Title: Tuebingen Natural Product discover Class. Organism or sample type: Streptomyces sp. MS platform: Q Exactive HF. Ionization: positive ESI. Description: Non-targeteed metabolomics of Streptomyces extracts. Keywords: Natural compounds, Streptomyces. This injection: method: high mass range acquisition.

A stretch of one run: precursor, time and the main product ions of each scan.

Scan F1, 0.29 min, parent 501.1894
203.0790, int 31
219.0564, int 16
257.0560, int 16
257.1009, int 33
267.0769, int 100
275.0366, int 32
293.0468, int 8
301.0523, int 30
319.0636, int 8
321.0233, int 14

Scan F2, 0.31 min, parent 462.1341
184.1703, int 3
203.0787, int 18
218.0455, int 100
219.0486, int 11
254.0523, int 2
267.0768, int 71
303.3141, int 2
398.1225, int 4

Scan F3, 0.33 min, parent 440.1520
99.8983, int 4
181.0971, int 100
196.0637, int 22
219.0470, int 27
221.2682, int 6
245.0949, int 24
275.2704, int 4

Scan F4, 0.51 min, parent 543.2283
66.9757, int 3
77.9691, int 3
97.8566, int 3
219.1099, int 20
235.9063, int 3
283.1082, int 100
303.3414, int 4
442.5020, int 4

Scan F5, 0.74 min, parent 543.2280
138.0789, int 2
192.0865, int 4
217.9537, int 3
219.1101, int 24
281.3161, int 2
283.0726, int 4
283.1082, int 100
303.3416, int 3

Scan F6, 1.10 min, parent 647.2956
71.9199, int 6
115.8543, int 5
179.2053, int 5
219.0519, int 14
219.0780, int 16
303.3341, int 7
429.4495, int 6
515.6758, int 6
639.5324, int 5
647.2935, int 100

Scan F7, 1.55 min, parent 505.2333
84.9602, int 65
102.9706, int 9
219.0677, int 28
267.1006, int 9
285.1114, int 40
295.0952, int 13
303.1214, int 18
313.1065, int 100
331.1180, int 31

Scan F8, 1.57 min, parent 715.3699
84.9601, int 28
219.0477, int 7
219.0740, int 16
267.1007, int 8
285.1118, int 17
295.0967, int 12
303.1209, int 11
313.0673, int 7
313.1064, int 100
331.1165, int 26

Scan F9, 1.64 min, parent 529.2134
70.0658, int 7
165.1384, int 7
193.1335, int 26
289.0650, int 9
291.0810, int 9
309.0921, int 13
337.0873, int 69
483.2093, int 5
501.2179, int 100
529.2141, int 5

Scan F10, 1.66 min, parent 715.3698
84.9601, int 28
219.2350, int 5
219.2621, int 5
285.1113, int 16
295.0954, int 11
303.1220, int 9
313.1064, int 100
313.1484, int 4
331.1170, int 28
336.1235, int 3

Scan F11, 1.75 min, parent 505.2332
84.9601, int 59
102.9704, int 12
219.0811, int 21
267.1018, int 5
285.1111, int 38
295.0954, int 12
303.1211, int 19
313.1065, int 100
331.1171, int 21
350.2501, int 4

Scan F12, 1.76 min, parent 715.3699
84.9602, int 31
102.9704, int 3
267.1027, int 3
285.1116, int 21
295.0961, int 10
303.1229, int 11
303.3194, int 3
313.1066, int 100
331.1171, int 26
336.1230, int 4

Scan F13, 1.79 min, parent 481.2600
218.9218, int 25
261.1389, int 5
266.2179, int 5
289.1337, int 7
303.3189, int 8
317.1963, int 6
417.2407, int 7
445.2391, int 8
463.2474, int 16
481.2597, int 100

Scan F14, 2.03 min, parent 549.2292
121.1282, int 5
139.9409, int 5
255.0632, int 6
303.3227, int 9
305.1085, int 9
323.1175, int 13
485.2134, int 12
531.2169, int 22
549.2281, int 100

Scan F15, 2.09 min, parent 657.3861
303.3148, int 3
339.2252, int 100
340.2280, int 39
341.1512, int 24
341.2299, int 24

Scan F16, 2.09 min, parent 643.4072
205.9315, int 6
216.1948, int 5
219.0682, int 26
219.0941, int 9
248.2737, int 6
303.3225, int 9
327.1707, int 100
339.2246, int 81
447.2844, int 6

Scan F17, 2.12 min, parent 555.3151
70.0655, int 7
214.8284, int 5
219.0756, int 16
219.1028, int 14
245.1287, int 7
296.2658, int 5
303.3338, int 10
316.6591, int 5
339.2253, int 100
462.1071, int 6

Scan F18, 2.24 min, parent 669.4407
148.1566, int 3
219.0536, int 20
235.0328, int 3
277.8105, int 4
303.3156, int 4
319.1978, int 5
323.1939, int 29
337.2092, int 100
369.2357, int 83
577.4037, int 3

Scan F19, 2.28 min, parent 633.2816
127.1106, int 5
130.0651, int 100
170.0596, int 9
284.1394, int 21
303.3173, int 7
303.3506, int 6
344.2843, int 5
383.8174, int 6

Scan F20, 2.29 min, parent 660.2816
130.0652, int 100
303.3279, int 15
350.1477, int 10
354.0044, int 5
475.6940, int 6

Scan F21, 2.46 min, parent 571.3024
130.0651, int 100
132.0802, int 3
139.0490, int 3
144.9462, int 3
219.0557, int 16
274.9325, int 3
286.1559, int 17
303.3149, int 4
337.2078, int 3
351.2245, int 3

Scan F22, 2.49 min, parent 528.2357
130.0653, int 48
216.0780, int 5
218.2288, int 12
218.2546, int 28
243.0875, int 100
248.9449, int 5
286.1565, int 7
303.3122, int 8
303.3471, int 6
313.3287, int 5

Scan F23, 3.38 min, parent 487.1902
74.0969, int 8
219.0604, int 28
266.1399, int 5
295.8126, int 5
298.1131, int 6
303.3305, int 10
313.1366, int 38
325.1360, int 10
414.6833, int 5
487.1889, int 100

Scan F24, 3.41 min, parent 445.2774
91.0576, int 12
133.0647, int 5
167.0546, int 6
189.9610, int 4
219.0886, int 21
278.2843, int 4
305.7426, int 4
336.1558, int 4
359.0260, int 7
445.2768, int 100

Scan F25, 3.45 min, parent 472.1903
90.9936, int 5
160.1433, int 5
219.0699, int 25
251.7465, int 5
268.8160, int 4
296.1221, int 6
303.3106, int 6
303.3466, int 6
311.1440, int 14
472.1881, int 100

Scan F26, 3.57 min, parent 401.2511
74.0968, int 6
303.3438, int 6
359.2020, int 14
401.2511, int 100

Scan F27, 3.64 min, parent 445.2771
65.9676, int 4
91.0576, int 10
167.0538, int 5
219.0893, int 20
303.3303, int 6
352.3535, int 4
359.0253, int 5
367.7101, int 4
403.2253, int 12
445.2769, int 100

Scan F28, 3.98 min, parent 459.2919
74.0969, int 15
91.0088, int 5
113.9126, int 6
157.0649, int 9
174.8437, int 5
213.0543, int 100
219.0303, int 22
303.3210, int 8
417.2450, int 6
459.2918, int 60

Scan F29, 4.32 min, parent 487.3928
57.0706, int 6
74.0969, int 100
97.8892, int 3
219.0783, int 16
303.3367, int 5
328.8885, int 3

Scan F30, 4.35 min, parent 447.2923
74.0966, int 4
85.9021, int 3
105.0698, int 4
111.0442, int 4
122.0682, int 3
133.0647, int 100
219.0675, int 9
219.0944, int 11
401.1686, int 3
447.2916, int 28

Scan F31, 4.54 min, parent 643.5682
58.0657, int 10
91.0546, int 26
212.2370, int 17
303.3335, int 1
304.2992, int 100

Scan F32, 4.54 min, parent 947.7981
91.0546, int 25
212.2369, int 18
219.0794, int 2
304.2993, int 100

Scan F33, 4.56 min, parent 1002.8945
75.9939, int 3
91.0547, int 18
212.2366, int 14
219.0823, int 21
256.8064, int 4
303.3294, int 7
304.2993, int 100
446.7211, int 4
603.7936, int 5
925.3185, int 4

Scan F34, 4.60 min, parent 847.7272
74.8730, int 4
91.0546, int 26
160.0433, int 4
212.2370, int 14
221.9020, int 4
303.3106, int 9
303.3506, int 8
304.2995, int 100
494.3992, int 4

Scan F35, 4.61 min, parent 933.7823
91.0546, int 27
210.0819, int 3
212.2368, int 19
219.0592, int 11
219.0847, int 7
304.2996, int 100
304.3324, int 2
604.6082, int 4

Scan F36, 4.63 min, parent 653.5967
58.0658, int 11
76.0723, int 1
91.0546, int 29
212.2370, int 18
304.2993, int 100

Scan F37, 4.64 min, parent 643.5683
58.0657, int 10
91.0546, int 28
212.2372, int 20
303.3444, int 1
304.2994, int 100

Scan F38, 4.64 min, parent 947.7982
91.0546, int 26
212.2370, int 19
304.2993, int 100

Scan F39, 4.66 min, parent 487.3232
219.0562, int 12
219.0818, int 10
303.3383, int 4
445.2738, int 10
487.3226, int 100

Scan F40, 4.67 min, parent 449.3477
57.0705, int 11
74.0969, int 94
209.1280, int 3
292.2017, int 3
293.1855, int 5
302.1859, int 7
358.2482, int 1
376.2160, int 1
376.2587, int 100
449.3477, int 2

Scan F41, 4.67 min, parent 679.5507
58.0658, int 12
91.0546, int 31
212.2371, int 17
219.0541, int 2
304.2994, int 100
538.4887, int 1

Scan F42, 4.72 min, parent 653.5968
58.0658, int 11
76.0724, int 1
91.0546, int 31
212.2370, int 20
304.2992, int 100

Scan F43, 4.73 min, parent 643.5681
58.0658, int 12
91.0546, int 32
212.2370, int 20
304.2993, int 100

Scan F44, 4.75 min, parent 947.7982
91.0546, int 27
212.2370, int 19
304.2993, int 100

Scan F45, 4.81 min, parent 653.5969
58.0658, int 12
76.0724, int 1
91.0546, int 33
212.2370, int 20
304.2993, int 100

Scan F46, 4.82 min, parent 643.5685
58.0658, int 10
91.0546, int 26
212.2371, int 17
304.2994, int 100

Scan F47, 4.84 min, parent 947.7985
91.0546, int 28
212.2371, int 20
304.2994, int 100

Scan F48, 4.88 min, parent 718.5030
53.0492, int 2
58.0658, int 13
91.0547, int 34
152.8864, int 2
212.2373, int 19
303.3105, int 2
304.2994, int 100

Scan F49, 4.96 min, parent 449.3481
57.0705, int 12
74.0969, int 97
133.0647, int 5
218.9224, int 21
293.1854, int 5
302.1866, int 7
303.3207, int 6
303.3592, int 4
369.2957, int 6
376.2587, int 100

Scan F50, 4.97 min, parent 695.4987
86.8732, int 6
112.0089, int 6
219.0548, int 32
281.2950, int 100
303.3325, int 12

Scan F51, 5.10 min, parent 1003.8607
91.0546, int 32
240.2681, int 22
332.3304, int 100
333.3339, int 3

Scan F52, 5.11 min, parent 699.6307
58.0657, int 12
91.0546, int 29
219.0650, int 1
240.2682, int 19
332.3305, int 100

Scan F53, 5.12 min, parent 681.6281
58.0658, int 18
85.8696, int 5
91.0546, int 68
116.9956, int 7
212.2368, int 13
240.2684, int 18
303.3191, int 8
304.2989, int 100
332.3310, int 97

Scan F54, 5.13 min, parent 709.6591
58.0657, int 16
83.0798, int 1
91.0546, int 37
240.2682, int 22
332.3304, int 100

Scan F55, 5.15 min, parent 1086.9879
91.0546, int 19
218.7890, int 20
240.2669, int 15
303.3490, int 3
332.3307, int 100
377.3768, int 3
912.9648, int 3

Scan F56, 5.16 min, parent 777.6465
58.0657, int 11
91.0546, int 32
219.0483, int 18
219.0741, int 9
240.2681, int 18
303.3159, int 5
303.3488, int 4
332.3305, int 100
475.8167, int 5
508.0739, int 5

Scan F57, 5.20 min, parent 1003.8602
83.0798, int 1
91.0545, int 32
240.2681, int 21
332.3303, int 100
333.3336, int 3

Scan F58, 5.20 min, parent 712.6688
58.0658, int 24
91.0546, int 49
92.0578, int 27
219.0655, int 9
240.2684, int 14
241.2716, int 19
332.3303, int 40
333.3338, int 100
334.3369, int 82
335.3417, int 22

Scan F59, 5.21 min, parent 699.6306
58.0658, int 12
91.0546, int 30
240.2681, int 19
332.3305, int 100

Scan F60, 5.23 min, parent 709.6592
58.0657, int 15
83.0798, int 1
91.0546, int 35
240.2681, int 21
332.3304, int 100
